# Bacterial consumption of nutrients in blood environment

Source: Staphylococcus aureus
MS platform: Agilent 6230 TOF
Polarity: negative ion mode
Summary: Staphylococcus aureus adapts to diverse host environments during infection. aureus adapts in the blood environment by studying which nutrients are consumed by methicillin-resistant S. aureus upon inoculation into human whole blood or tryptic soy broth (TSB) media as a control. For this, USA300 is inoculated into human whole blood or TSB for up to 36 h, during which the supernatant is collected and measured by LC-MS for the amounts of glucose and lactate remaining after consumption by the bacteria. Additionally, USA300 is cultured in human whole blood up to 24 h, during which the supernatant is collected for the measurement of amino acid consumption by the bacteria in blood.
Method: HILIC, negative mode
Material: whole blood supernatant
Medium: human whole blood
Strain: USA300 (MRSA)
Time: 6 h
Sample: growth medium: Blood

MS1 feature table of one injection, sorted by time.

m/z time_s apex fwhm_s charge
289.942 1254 9.8e3 55 -
362.934 1255 9.5e3 9 -
1038.006 1255 9.2e3 49 -
236.949 1255 6.8e3 11 -
454.857 1255 6.4e3 13 -
524.834 1255 5.9e3 8 -
283.002 1256 7.6e3 53 -
116.956 1256 6.9e3 52 -
446.882 1256 6.7e3 10 -
468.863 1256 6.0e3 23 -
90.129 1257 1.5e4 14 -
346.908 1257 1.2e4 76 -
205.960 1257 8.0e3 14 -
111.856 1259 1.2e4 6 -
482.862 1259 6.1e3 12 -
342.993 1260 7.3e3 37 -
454.864 1260 6.3e3 8 -
484.875 1261 6.0e3 7 -
522.829 1262 8.0e3 24 -
276.923 1262 7.7e3 63 -
444.886 1263 8.1e3 30 -
89.023 1263 5.9e3 120 -
63.983 1264 1.0e4 227 -
352.916 1264 8.3e3 26 -
522.838 1264 7.1e3 7 -
252.936 1264 6.8e3 8 -
318.933 1265 7.3e3 13 -
396.908 1265 6.2e3 27 -
532.832 1266 7.1e3 61 -
530.830 1266 5.9e3 13 -
155.005 1267 3.2e4 8 -
446.875 1267 6.7e3 5 -
496.836 1267 5.9e3 81 -
205.962 1269 7.4e3 13 -
1021.622 1270 1.2e4 16 -
281.006 1270 9.6e3 10 -
211.962 1272 9.0e3 10 -
528.835 1272 6.3e3 7 -
236.949 1273 6.8e3 11 -
506.865 1274 8.4e3 31 -
